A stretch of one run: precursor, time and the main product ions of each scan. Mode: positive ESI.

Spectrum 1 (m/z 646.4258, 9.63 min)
#mass/charge	intensity
118.0850	0.13
158.1282	0.13
177.0855	0.12
223.0945	0.15
234.1472	0.26
241.1049	0.20
252.1022	0.11
263.1428	0.11
280.1528	0.17
281.1582	0.12
363.1733	0.12
403.2046	0.32
404.2212	0.12
405.2085	0.13
459.2660	0.14
474.2813	0.27
477.3243	0.11
534.3105	0.20
586.4120	0.22
587.4086	0.20
590.3768	0.16
646.4241	1.00

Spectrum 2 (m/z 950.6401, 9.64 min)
#mass/charge	intensity
286.1792	0.62
287.1825	0.12
288.1947	1.00
289.1986	0.20
290.1741	0.04

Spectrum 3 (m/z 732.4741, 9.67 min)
#mass/charge	intensity
184.0734	0.15
194.9993	0.18
286.1417	0.10
304.1569	0.18
306.1695	0.24
309.1279	0.13
321.1837	0.10
429.1494	0.15
495.2510	0.12
551.3298	0.30
609.4183	0.12
612.4166	0.11
663.4470	0.24
672.4612	0.12
686.4349	0.19
687.4402	1.00
687.5420	0.10
688.4441	0.70
689.4431	0.11
728.9862	0.13
730.4490	0.10
732.4658	0.47

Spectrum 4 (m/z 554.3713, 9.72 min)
#mass/charge	intensity
97.1025	0.13
100.1168	0.13
156.1844	0.13
169.1220	0.13
181.1229	0.15
188.1102	0.15
197.0807	0.17
206.1206	0.17
208.1366	0.12
234.1111	0.27
236.1265	0.47
252.1254	0.24
254.1396	1.00
255.1410	0.17
303.1468	0.13
446.3264	0.13
551.3501	0.26
551.4669	0.15
551.5061	0.20
551.6287	0.23
552.3915	0.16
554.3754	0.26

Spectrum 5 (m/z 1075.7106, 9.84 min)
#mass/charge	intensity
413.2649	0.64
414.2661	0.20
685.4367	1.00
686.4369	0.46
687.4370	0.17
688.4507	0.03

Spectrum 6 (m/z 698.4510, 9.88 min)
#mass/charge	intensity
87.0445	0.78
157.1207	0.11
170.1264	0.11
200.1209	0.36
203.1232	0.18
216.1479	0.14
229.1430	0.20
230.1477	0.12
233.1748	0.20
247.8277	0.14
258.1642	0.14
261.1684	0.27
287.1857	0.13
304.1875	0.12
316.2049	0.14
321.2872	0.12
399.2419	0.19
407.2919	0.11
523.4662	0.17
561.4815	0.15
664.4496	0.13
698.4466	1.00

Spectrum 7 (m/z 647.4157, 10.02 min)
#mass/charge	intensity
151.1183	0.13
157.1225	0.22
187.8961	0.14
216.1335	0.13
235.1309	0.14
263.1274	0.14
264.2693	0.15
281.1370	0.19
290.1370	0.13
299.1486	0.30
305.1646	0.13
348.2188	0.13
365.2184	0.13
403.1984	0.13
475.2640	0.20
535.2806	0.15
561.2429	0.12
587.4021	0.14
593.5016	0.13
645.4915	1.00
645.5833	0.13
647.4080	0.42

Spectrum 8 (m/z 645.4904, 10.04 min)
#mass/charge	intensity
123.9498	0.10
124.0450	0.08
132.1070	0.08
139.1560	0.09
152.0435	0.10
191.1967	0.07
203.1113	0.09
235.1335	0.27
263.1283	0.08
264.1325	0.12
277.2171	0.08
281.1491	0.08
312.3462	0.10
317.2630	0.07
321.2411	0.08
511.5326	0.08
535.2806	0.09
587.4027	0.12
588.3843	0.09
642.4132	0.09
643.3879	0.08
645.4914	1.00

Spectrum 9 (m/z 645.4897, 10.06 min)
#mass/charge	intensity
91.9636	0.05
97.1005	0.05
123.0396	0.05
125.0966	0.06
151.0351	0.05
159.1121	0.04
179.1006	0.05
253.2776	0.05
263.1203	0.08
324.3195	0.06
371.1590	0.05
397.2961	0.06
413.3279	0.05
428.8861	0.05
477.3850	0.04
527.6087	0.04
532.4554	0.05
539.6077	0.05
597.4060	0.05
601.3238	0.06
642.6197	0.06
645.4896	1.00

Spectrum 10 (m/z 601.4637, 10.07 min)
#mass/charge	intensity
99.1227	0.06
126.1036	0.07
140.1143	0.08
167.0292	0.06
175.1438	0.09
198.9650	0.06
208.1337	0.06
211.9222	0.06
215.0999	0.06
259.1287	0.35
260.0291	0.08
260.1638	0.13
391.4101	0.05
445.1510	0.05
459.3594	0.06
461.4068	0.06
469.4093	0.06
581.8917	0.05
585.4890	0.06
598.9132	0.05
599.4382	0.06
601.4633	1.00

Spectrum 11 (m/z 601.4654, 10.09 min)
#mass/charge	intensity
109.1055	0.06
155.1105	0.07
205.1904	0.06
212.0988	0.07
215.1040	0.07
234.1091	0.08
237.1303	0.08
259.1265	0.18
260.1318	0.07
293.1345	0.08
299.3204	0.07
301.2081	0.07
302.3097	0.06
340.2264	0.07
429.2601	0.10
461.9282	0.06
487.8576	0.06
545.4932	0.06
565.6121	0.08
598.9184	0.06
599.4290	0.11
601.4639	1.00

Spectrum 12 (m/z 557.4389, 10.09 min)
#mass/charge	intensity
87.0480	0.05
93.0719	0.06
96.0904	0.05
109.1022	0.04
133.1005	0.05
135.1181	0.04
153.1295	0.09
154.1267	0.04
161.1358	0.04
175.1439	0.04
179.1456	0.07
203.0999	0.05
281.1297	0.04
327.0390	0.04
352.2515	0.05
432.3473	0.04
515.3278	0.06
535.1747	0.04
554.8607	0.04
555.3531	0.07
555.4504	0.04
557.4383	1.00

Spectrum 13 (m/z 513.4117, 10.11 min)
#mass/charge	intensity
86.0973	0.03
157.0800	0.03
205.1021	0.03
234.2008	0.03
272.2580	0.03
283.2582	0.05
314.1792	0.03
344.1389	0.03
359.2026	0.03
360.7717	0.03
366.0735	0.03
401.2308	0.03
402.2248	0.04
411.2695	0.03
445.7595	0.03
457.2919	0.05
469.2372	0.03
469.3168	0.03
507.9687	0.03
511.3090	0.03
511.3983	0.03
513.4105	1.00

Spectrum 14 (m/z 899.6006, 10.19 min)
#mass/charge	intensity
117.0934	0.11
177.1040	0.09
203.1338	0.07
215.1670	0.07
219.1742	0.21
220.1852	0.07
234.1871	0.07
235.1720	0.07
241.1808	0.07
242.2885	0.07
258.1508	0.07
264.1776	0.07
288.1728	0.11
303.2089	0.07
334.8938	0.07
344.1721	0.07
366.3054	0.07
430.1798	0.08
519.3853	0.07
591.5655	0.08
714.3915	0.09
899.5992	1.00

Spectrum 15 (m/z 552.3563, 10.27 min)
#mass/charge	intensity
99.0850	0.09
123.1166	0.09
188.1002	0.11
193.0865	0.10
212.8896	0.10
215.2572	0.11
231.9757	0.08
274.1635	0.11
284.1941	0.08
299.3028	0.08
313.2214	0.09
381.3053	0.08
440.2026	0.08
483.7995	0.09
495.2747	0.09
500.4644	0.09
509.4072	0.08
548.8264	0.08
549.3807	0.08
549.4180	0.12
550.6266	1.00
552.3569	0.74

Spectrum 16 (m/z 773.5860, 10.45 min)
#mass/charge	intensity
79.0663	0.16
87.0444	0.26
110.0712	0.14
200.1193	0.13
219.1754	0.22
258.1473	0.27
260.1635	0.88
260.2159	0.14
261.1639	0.14
291.2114	0.14
319.2206	0.17
341.1953	0.24
342.2132	0.21
345.2058	0.14
467.2086	0.22
467.8090	0.14
764.1386	0.15
769.5255	0.20
770.5530	0.23
771.4625	0.15
771.4995	0.24
773.5865	1.00

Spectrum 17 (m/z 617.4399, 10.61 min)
#mass/charge	intensity
129.0563	0.19
162.0545	0.21
220.1087	0.22
239.0936	0.24
241.9825	0.26
247.1087	0.21
251.2099	0.20
282.0709	0.20
329.9648	0.23
397.1578	0.19
403.2770	0.56
408.2774	0.36
422.3019	0.20
447.3107	0.58
447.3519	0.21
513.4453	0.20
610.9759	0.20
614.4506	0.72
615.4397	0.77
615.4952	0.26
615.5795	0.55
617.4402	1.00

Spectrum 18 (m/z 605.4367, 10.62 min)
#mass/charge	intensity
87.0480	0.11
120.1156	0.10
135.0454	0.08
156.9778	0.08
237.1502	0.10
238.1553	0.10
276.1224	0.09
309.1885	0.08
375.2444	0.13
377.2329	0.09
379.2859	0.08
380.7314	0.08
391.2797	0.24
407.2778	0.24
421.2955	0.08
433.3273	0.09
435.3016	0.23
493.3967	0.10
585.4697	0.09
603.4175	0.23
603.5057	0.10
605.4346	1.00

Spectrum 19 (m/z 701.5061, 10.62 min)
#mass/charge	intensity
109.0993	0.11
119.0841	0.19
138.1026	0.12
185.1160	0.11
198.9201	0.10
273.2067	0.13
296.0927	0.11
319.1350	0.10
353.2295	0.14
376.1796	0.17
528.9566	0.11
559.5106	0.14
563.5027	0.37
564.5025	0.12
589.3787	0.22
590.3881	0.14
659.3505	0.12
670.0293	0.11
698.4380	0.10
699.4535	0.12
699.8311	0.10
701.5054	1.00

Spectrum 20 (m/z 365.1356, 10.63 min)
#mass/charge	intensity
145.1017	0.67
149.1259	1.00
175.8549	0.40
183.2087	0.50
213.0958	0.56
217.1281	0.88
268.1146	0.50
283.2100	0.88
284.2948	0.44
295.0025	0.74
295.1357	0.74
313.7845	0.32
339.3467	0.85

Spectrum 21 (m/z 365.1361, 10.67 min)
#mass/charge	intensity
83.0934	0.86
109.0993	0.52
116.1081	0.30
123.1189	0.50
124.1135	0.42
157.0874	0.28
179.1522	0.58
183.1887	1.00
184.8834	0.57
185.0673	0.64
186.1832	0.58
199.9617	0.33
284.2849	0.22
302.1644	0.63
346.2478	0.43
363.3475	0.54

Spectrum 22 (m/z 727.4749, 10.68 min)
#mass/charge	intensity
117.0921	0.20
118.1072	0.19
138.9145	0.18
164.0057	0.42
165.1079	0.18
175.1337	0.29
195.1503	0.15
203.1253	0.23
229.1385	0.16
235.1629	0.17
256.3143	0.15
312.1914	0.24
463.2833	0.18
494.3951	0.15
496.8912	0.17
568.5612	0.15
589.5134	0.30
685.4357	1.00
685.5397	0.17
686.4391	0.41
688.4420	0.18
724.4686	0.27

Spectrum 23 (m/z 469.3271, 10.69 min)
#mass/charge	intensity
114.9542	0.74
134.0169	0.56
141.0665	0.50
154.0549	0.58
172.1104	0.49
198.9620	0.89
225.1089	0.63
242.9535	0.58
254.2464	0.71
260.1635	0.62
267.1713	0.48
287.8318	0.44
313.0804	0.47
329.1752	0.49
388.3951	0.49
413.2144	0.48
462.9920	0.45
466.3727	0.52
466.5348	0.46
467.1118	0.51
467.2054	0.48
469.3305	1.00

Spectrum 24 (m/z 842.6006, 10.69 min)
#mass/charge	intensity
117.0913	1.00
170.9310	0.36
175.1311	0.81
186.1213	0.54
203.1354	0.37
215.1425	0.56
233.1756	0.73
252.1650	0.37
269.1146	0.34
273.1903	0.59
273.7003	0.40
275.1881	0.34
302.2086	0.56
316.2223	0.34
328.7592	0.32
389.2497	0.43
505.3382	0.39
563.8965	0.35
589.9222	0.35
756.5999	0.30
821.4091	0.32
842.6005	0.68

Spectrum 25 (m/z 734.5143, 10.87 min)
#mass/charge	intensity
117.0938	0.24
118.0874	0.28
164.0107	0.26
164.0410	0.28
177.1195	0.25
186.1243	0.25
189.1465	0.24
203.1301	0.22
206.1315	0.24
228.8383	0.31
261.1721	0.25
273.1909	0.41
284.6913	0.25
291.2389	0.27
379.2287	0.26
518.4841	0.24
557.6279	0.23
578.5746	0.22
590.5178	0.22
621.6563	0.24
695.4581	0.25
734.5251	1.00

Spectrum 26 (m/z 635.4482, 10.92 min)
#mass/charge	intensity
89.0702	0.05
164.0777	0.05
176.0687	0.06
177.1122	0.08
242.2733	0.05
268.2484	0.06
270.2415	0.06
284.2551	0.05
310.3155	0.05
358.1375	0.04
375.3246	0.05
377.6737	0.05
417.3068	0.05
521.3051	0.12
522.3097	0.06
523.3202	0.10
525.3213	0.06
575.4485	0.07
578.3636	0.05
633.3613	0.09
633.4353	0.69
635.4466	1.00

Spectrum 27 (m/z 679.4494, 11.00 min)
#mass/charge	intensity
123.0883	0.16
147.1084	0.20
178.9983	0.19
215.1441	0.22
352.9613	0.17
356.2443	0.19
395.3459	0.17
429.2722	0.27
439.2086	0.16
445.1729	0.16
493.2555	0.32
496.2651	0.31
511.2664	0.16
549.3135	1.00
550.3180	0.30
605.3770	0.61
606.3805	0.37
607.3915	0.29
661.4356	0.60
662.4460	0.25
663.4373	0.31
677.4052	0.76

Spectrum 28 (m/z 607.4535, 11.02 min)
#mass/charge	intensity
152.1464	0.08
172.1446	0.11
195.0949	0.08
201.9344	0.09
233.1766	0.09
239.1610	0.09
313.1819	0.17
363.2411	0.11
371.1497	0.08
379.2591	0.09
391.2782	0.14
409.2881	0.25
437.3213	0.15
471.3541	0.08
489.4353	0.09
532.4603	0.08
604.3856	0.09
604.4315	0.11
604.4943	0.11
605.3842	0.15
605.4370	0.15
607.4535	1.00

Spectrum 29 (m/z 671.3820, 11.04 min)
#mass/charge	intensity
117.0591	0.04
117.0892	0.04
137.1349	0.05
157.1214	0.04
174.0486	0.04
215.1292	0.05
221.1243	0.04
277.2269	0.04
283.2971	0.05
283.3239	0.04
315.1525	0.04
324.2087	0.04
325.9183	0.04
361.7957	0.05
537.5641	0.05
555.4603	0.04
597.6590	0.04
645.5275	0.04
647.4259	0.04
669.4474	0.05
669.5509	0.04
671.3823	1.00

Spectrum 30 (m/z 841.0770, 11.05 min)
#mass/charge	intensity
87.0430	0.75
109.0391	0.24
117.0905	0.24
145.0859	0.24
157.1193	0.24
186.1196	0.25
200.1209	0.69
203.1256	0.48
208.1625	0.26
215.1470	0.43
229.1422	0.48
233.1810	0.26
244.1643	0.47
258.1640	0.43
261.1676	0.63
273.1889	0.41
287.1906	0.25
331.7256	0.30
395.2543	0.24
837.5734	0.34
838.5894	0.25
841.0805	1.00

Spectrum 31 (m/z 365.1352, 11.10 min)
#mass/charge	intensity
83.0864	0.65
129.1582	0.85
130.1564	0.54
136.8188	0.44
138.0657	0.55
210.1266	0.39
246.0603	0.63
289.1463	0.60
312.3257	1.00
324.3686	0.76
349.0323	0.46
349.0583	0.32
363.2159	0.52

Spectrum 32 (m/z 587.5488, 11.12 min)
#mass/charge	intensity
109.1016	0.05
110.0588	0.05
118.0939	0.04
159.1425	0.05
174.1040	0.04
175.1278	0.05
199.1309	0.06
234.1950	0.05
248.2133	0.05
313.2010	0.05
323.2292	0.04
380.2514	0.06
400.2783	0.04
406.9759	0.07
447.3034	0.06
467.3152	0.04
488.3416	0.06
553.2707	0.05
569.2120	0.05
584.8651	0.05
585.3845	0.06
587.5473	1.00

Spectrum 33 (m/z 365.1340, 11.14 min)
#mass/charge	intensity
181.0437	0.28
188.1085	0.44
204.9226	0.32
226.9608	0.55
257.8059	0.42
264.2744	0.34
286.8614	0.48
312.3239	0.71
314.9970	0.54
324.3277	0.64
343.7775	1.00
349.3136	0.48
350.3268	0.44
365.1307	0.28

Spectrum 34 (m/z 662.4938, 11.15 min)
#mass/charge	intensity
111.0639	0.11
115.0865	0.18
128.9568	0.11
155.0708	0.13
205.1361	0.13
210.7834	0.12
245.1218	0.12
252.1620	0.12
253.1447	0.11
282.3187	0.11
295.1902	0.10
369.3134	0.18
373.2895	0.11
409.7628	0.10
507.3547	0.10
510.9657	0.10
517.4117	0.13
550.3690	0.10
551.3499	0.14
551.3850	0.12
632.9619	0.11
662.4929	1.00

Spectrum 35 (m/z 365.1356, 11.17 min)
#mass/charge	intensity
82.9449	0.47
107.9665	1.00
131.0854	0.71
183.1926	0.59
184.1706	0.83
192.1242	0.81
251.1373	0.52
263.1222	0.67
287.0671	0.76
315.2302	0.72
317.1177	0.55
324.3258	0.68
347.2215	0.77
362.1627	0.44

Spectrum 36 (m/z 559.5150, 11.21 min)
#mass/charge	intensity
135.1151	0.13
141.0434	0.12
177.1654	0.11
191.0378	0.15
206.8887	0.11
215.1239	0.12
223.8885	0.14
246.8187	0.13
336.1255	0.13
361.1730	0.12
419.1980	0.13
449.2764	0.11
457.2967	0.11
500.2440	0.11
503.2809	0.13
516.3062	0.13
525.4709	0.13
531.2696	0.11
537.3674	0.15
557.3749	0.11
557.4346	0.30
559.5167	1.00

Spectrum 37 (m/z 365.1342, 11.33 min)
#mass/charge	intensity
90.9769	0.61
149.1332	0.62
162.9033	0.54
162.9997	0.56
181.9462	0.52
183.1845	1.00
184.1652	0.55
184.1948	0.94
184.8835	0.45
185.8063	0.56
237.0659	0.51
240.1459	0.69
273.9433	0.38
324.3232	0.40
347.2251	0.63

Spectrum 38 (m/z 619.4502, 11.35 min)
#mass/charge	intensity
113.0715	0.13
135.0037	0.13
237.1514	0.14
242.2728	0.14
312.9503	0.13
315.2156	0.13
316.7917	0.18
375.6589	0.18
378.2178	0.13
393.9703	0.14
403.2779	0.23
405.2990	0.44
409.2678	0.16
431.3097	0.16
446.3005	0.13
467.1897	0.18
483.1832	0.15
561.0912	0.14
573.3599	0.19
616.5668	0.19
617.5290	0.18
619.4486	1.00

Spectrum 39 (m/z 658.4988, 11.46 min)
#mass/charge	intensity
97.8521	0.04
125.1321	0.05
225.0749	0.12
234.1821	0.05
241.9574	0.04
330.9906	0.05
372.2185	0.05
388.2385	0.04
432.2294	0.15
433.2359	0.05
434.2466	0.05
493.4361	0.04
544.3600	0.16
545.3679	0.13
546.3752	0.25
547.3820	0.05
549.3391	0.07
601.4348	0.08
655.5247	0.06
656.4834	0.61
656.5970	0.05
658.4975	1.00

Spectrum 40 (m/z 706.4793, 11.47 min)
#mass/charge	intensity
56.9245	0.16
130.1582	0.17
186.1226	0.36
200.1246	0.18
203.1266	0.21
215.1332	0.17
229.1460	0.18
233.1729	0.19
258.1577	0.17
260.1628	1.00
269.9632	0.18
273.1818	0.16
283.2633	0.19
464.8204	0.19
563.5106	0.24
564.5106	0.19
663.4359	0.20
703.4015	0.21
703.4768	0.26
703.5674	0.17
704.4005	0.45
704.9592	0.24

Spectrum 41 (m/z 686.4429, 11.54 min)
#mass/charge	intensity
132.0981	0.23
133.0824	0.22
175.1258	0.22
177.1055	0.21
186.1185	0.22
219.1162	0.21
239.1278	0.24
258.1626	0.22
264.8539	0.21
280.2643	0.28
285.8261	0.22
290.1408	0.30
291.2118	0.23
311.3041	0.22
334.8218	0.23
385.3778	0.21
517.3905	0.21
549.4850	0.52
629.8615	0.22
683.4344	0.39
684.4493	0.21
686.4349	1.00

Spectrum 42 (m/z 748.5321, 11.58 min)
#mass/charge	intensity
99.0851	0.13
130.1584	0.10
135.9711	0.10
194.9990	0.10
233.1887	0.11
251.0837	0.21
260.1767	0.10
265.1511	0.11
497.2993	0.10
507.3371	0.11
554.3967	0.18
666.5357	0.15
670.4123	0.18
688.5040	0.46
689.5065	0.22
702.4044	1.00
703.4044	0.34
703.5175	0.11
704.4120	0.14
745.5334	0.16
746.5031	0.15
748.5319	0.54

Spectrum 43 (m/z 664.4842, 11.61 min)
#mass/charge	intensity
186.1213	0.24
209.1249	0.18
221.1662	0.20
303.2166	0.20
351.2270	0.27
392.8835	0.23
412.0166	0.18
467.2166	0.33
477.4815	0.18
505.3790	0.19
518.2954	0.19
523.4877	0.21
551.3234	0.24
551.3533	0.36
578.3644	0.18
601.0037	0.19
607.3785	0.27
661.4656	1.00
662.4017	0.18
662.4633	0.75
662.5735	0.19
664.4888	0.97

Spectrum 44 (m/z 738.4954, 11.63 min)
#mass/charge	intensity
120.9661	0.66
130.1596	1.00
164.0081	0.52
167.8627	0.21
346.1925	0.20
419.2458	0.25
495.2679	0.65
496.2629	0.24
551.3265	0.83
552.3240	0.26
575.4320	0.24
576.4255	0.20
576.5092	0.28
597.4875	0.43
598.4988	0.20
599.5046	0.20
607.3882	0.75
608.3940	0.33
695.4583	0.24
735.4553	0.40
736.4706	0.23
738.4998	0.30

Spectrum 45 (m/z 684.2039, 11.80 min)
#mass/charge	intensity
87.0446	0.20
221.0877	0.30
239.0924	0.40
249.1666	0.12
295.1101	0.23
299.0589	0.12
302.2069	0.12
340.0404	0.13
355.0712	0.33
356.0687	0.14
357.0763	0.13
359.0278	0.23
429.0873	1.00
430.0887	0.37
431.0891	0.16
433.2502	0.12
489.0515	0.16
496.8309	0.12
564.0736	0.13
619.5204	0.24
681.6232	0.12
684.2022	0.33

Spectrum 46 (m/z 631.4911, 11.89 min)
#mass/charge	intensity
87.9443	0.10
109.1015	0.12
163.0760	0.11
177.0990	0.09
233.1889	0.10
363.2798	0.09
384.7455	0.14
387.2685	0.09
415.2424	0.09
418.2553	0.23
474.3094	1.00
475.3307	0.16
485.3103	0.09
530.3762	0.29
531.3769	0.15
556.4638	0.10
586.4355	0.39
587.4363	0.28
628.7476	0.16
628.7620	0.12
628.9077	0.14
629.0828	0.11

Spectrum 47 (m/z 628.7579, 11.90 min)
#mass/charge	intensity
118.0873	0.10
157.1001	0.11
186.1355	0.12
214.1537	0.09
215.1409	0.15
231.1594	0.09
233.1816	0.11
244.1645	0.12
287.1920	0.11
307.2938	0.10
352.2853	0.10
409.2566	0.10
467.3105	0.09
474.3144	0.16
530.3750	0.20
531.3764	0.11
562.1713	0.10
586.4384	1.00
587.4382	0.37
609.4096	0.09
625.4880	0.09
628.7549	0.32

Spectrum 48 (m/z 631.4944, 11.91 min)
#mass/charge	intensity
80.0520	0.13
133.0865	0.11
157.1181	0.12
199.1751	0.11
362.1941	0.13
418.2474	0.22
419.2533	0.15
474.3100	1.00
475.3109	0.54
499.3665	0.11
506.3474	0.12
530.3749	0.84
531.3778	0.47
532.3842	0.18
586.4335	0.71
587.4414	0.31
587.5261	0.11
628.7521	0.13
629.0831	0.12
629.3880	0.11
629.4430	0.14
629.5413	0.14

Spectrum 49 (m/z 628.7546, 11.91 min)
#mass/charge	intensity
82.0313	0.06
116.0759	0.06
176.1369	0.06
243.1586	0.06
245.1652	0.08
271.1861	0.06
273.1882	0.07
286.8679	0.06
332.2394	0.06
339.4050	0.06
400.7663	0.06
434.3496	0.06
474.3043	0.07
529.2990	0.06
530.3713	0.48
531.3750	0.06
562.3067	0.06
586.4360	1.00
586.5318	0.06
587.4422	0.12
625.3795	0.08
628.7572	0.08

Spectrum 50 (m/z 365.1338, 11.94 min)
#mass/charge	intensity
45.0033	0.74
90.9770	0.61
125.0900	0.87
153.1313	0.76
158.9692	0.73
162.0468	0.60
175.0939	0.48
183.1765	0.73
184.1706	1.00
199.9646	0.77
205.1790	0.77
226.1633	0.94
238.0863	0.52
245.1220	0.60
255.1255	0.63
305.0638	0.65
305.1506	0.47
317.2806	0.68
363.2029	0.90

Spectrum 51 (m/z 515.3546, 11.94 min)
#mass/charge	intensity
55.0446	0.15
172.9750	0.11
176.0686	0.10
177.0723	0.10
184.8916	0.10
188.1059	0.12
191.0263	0.09
207.0998	0.11
226.9472	0.11
228.1917	0.10
244.9073	0.13
245.1064	0.14
256.2572	0.09
283.2587	0.11
328.9796	0.12
345.1908	0.10
448.1172	0.09
471.3027	0.09
473.4322	0.10
506.4286	0.10
512.4140	0.10
515.3513	1.00

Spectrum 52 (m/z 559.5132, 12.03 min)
#mass/charge	intensity
56.0402	0.31
90.9809	0.34
119.0918	0.24
126.1283	0.23
147.0819	0.23
158.9656	0.23
165.8062	0.24
179.0727	0.28
216.9187	0.26
226.8786	0.25
299.1489	0.25
311.2899	0.27
330.1818	0.31
334.1963	0.32
336.3147	0.23
339.1606	0.25
359.0148	0.27
393.2102	0.24
432.9930	0.23
477.9898	0.23
512.5497	0.24
559.5145	1.00

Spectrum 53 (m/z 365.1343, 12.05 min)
#mass/charge	intensity
90.9733	0.69
96.0808	0.83
121.0283	0.77
136.1707	0.58
160.0289	0.51
184.8879	0.72
187.1531	0.65
251.0368	0.46
291.1947	0.60
305.1530	0.71
322.1721	0.68
324.3130	0.88
332.3201	1.00
349.2252	0.65
349.3255	0.60
365.1334	0.74

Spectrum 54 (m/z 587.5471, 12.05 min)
#mass/charge	intensity
127.0768	0.12
242.9237	0.13
249.1820	0.12
250.9172	0.17
260.1610	0.15
274.9218	0.12
313.1938	0.11
382.9852	0.12
418.2518	0.18
419.2464	0.12
421.9004	0.11
429.0846	0.11
473.1907	0.12
474.3098	0.17
518.1909	0.10
523.2671	0.10
549.4290	0.11
557.9987	0.11
583.8990	0.11
584.3932	0.24
585.5308	0.68
587.5419	1.00

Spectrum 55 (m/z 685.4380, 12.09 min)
#mass/charge	intensity
123.0421	0.15
135.0016	0.10
175.1324	0.10
179.1155	0.11
225.0454	0.10
244.1742	0.13
282.2715	0.11
302.2206	0.15
323.1436	0.12
339.2855	0.12
359.1169	0.12
383.3591	0.10
394.8878	0.11
417.1125	0.10
423.7607	0.11
439.1372	0.11
527.0441	0.10
589.9147	0.13
598.3945	0.11
643.3834	0.14
683.4343	0.56
685.4356	1.00

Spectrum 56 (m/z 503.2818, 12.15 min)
#mass/charge	intensity
82.9467	0.12
147.0793	0.14
157.0029	0.10
161.0186	0.10
165.0135	0.12
176.0668	0.09
182.1127	0.10
197.1300	0.10
222.9699	0.14
231.9822	0.09
247.2025	0.09
261.0690	0.09
301.2083	0.11
371.1570	0.21
387.2058	0.09
400.2500	0.09
415.2134	0.10
445.2647	0.11
457.2744	0.19
501.3699	0.16
501.4236	0.19
503.2790	1.00

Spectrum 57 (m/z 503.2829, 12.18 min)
#mass/charge	intensity
93.0308	0.12
122.9849	0.11
123.1150	0.13
135.0136	0.11
148.9371	0.14
156.1725	0.12
164.1520	0.14
177.0650	0.10
190.1586	0.13
232.9528	0.11
235.1973	0.11
271.2726	0.10
335.1353	0.13
369.1430	0.13
371.1676	0.14
375.2370	0.12
449.3653	0.12
457.2807	0.30
458.2772	0.12
500.5335	0.12
501.4657	0.22
503.2824	1.00

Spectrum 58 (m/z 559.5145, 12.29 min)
#mass/charge	intensity
135.0063	0.23
138.9334	0.30
172.0430	0.26
226.9534	0.39
242.2919	0.29
283.2641	0.23
288.2001	0.25
304.0164	0.21
308.2912	0.22
322.8074	0.25
360.1531	0.21
427.2703	0.22
454.3547	0.25
474.2938	0.25
515.3034	0.30
521.0001	0.22
537.8689	0.21
554.2901	0.22
557.2426	0.21
557.4255	0.30
557.4770	0.39
559.5104	1.00

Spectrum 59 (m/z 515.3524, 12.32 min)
#mass/charge	intensity
135.0013	0.21
135.0224	0.14
158.9618	0.16
176.0712	0.18
180.0368	0.13
200.8821	0.18
238.2552	0.17
240.9106	0.15
253.8793	0.14
283.2825	0.16
292.2707	0.19
343.1294	0.15
371.1842	0.17
399.1887	0.15
411.3099	0.23
469.3364	0.18
470.3102	0.16
475.3981	0.15
481.2458	0.15
499.8828	0.15
513.4045	0.23
515.3542	1.00

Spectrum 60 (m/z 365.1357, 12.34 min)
#mass/charge	intensity
90.9732	0.53
130.1607	1.00
161.0261	0.78
183.1819	0.78
230.1418	0.55
263.0899	0.48
319.2205	0.71
346.2073	0.75
363.2151	0.53
363.2947	0.62
365.1309	0.59

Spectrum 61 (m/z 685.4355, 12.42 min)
#mass/charge	intensity
104.0087	0.21
133.0845	0.15
133.9873	0.14
187.9016	0.15
197.1161	0.15
203.0660	0.15
221.0405	0.32
239.0535	0.44
240.0660	0.15
241.0589	0.18
285.0197	0.16
299.8609	0.16
391.4027	0.17
425.2509	0.20
467.1972	0.23
577.3715	0.25
648.4253	0.17
664.4689	0.15
674.3234	0.14
679.4592	0.15
683.4381	0.32
685.4378	1.00

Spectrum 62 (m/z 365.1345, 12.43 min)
#mass/charge	intensity
135.0017	0.83
152.0852	1.00
162.0470	0.79
163.0024	0.82
183.1793	0.96
184.8783	0.36
187.1856	0.48
190.8479	0.58
275.0766	0.43
287.7717	0.57
304.2278	0.57
317.1781	0.51
324.3271	0.48
325.3267	0.60
342.3604	0.68
349.3104	0.51
363.3480	0.40

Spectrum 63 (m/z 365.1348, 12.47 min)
#mass/charge	intensity
45.0365	0.32
90.9802	0.55
91.9806	0.36
102.0371	0.33
105.0755	1.00
166.1565	0.68
183.1897	0.83
205.0076	0.50
226.9636	0.46
239.1636	0.52
252.0732	0.49
252.7332	0.68
271.9229	0.43
293.1474	0.44
303.1806	0.44
337.2583	0.28
355.3878	0.44
363.2899	0.44

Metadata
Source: Escherichia coli
Acquired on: maXis
Preparation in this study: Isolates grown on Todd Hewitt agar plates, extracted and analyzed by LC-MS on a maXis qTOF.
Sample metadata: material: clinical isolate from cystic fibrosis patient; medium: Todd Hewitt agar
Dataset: CF Strains Todd Hewitt Agar
Tags: Cystic fibrosis, bacterial isolates
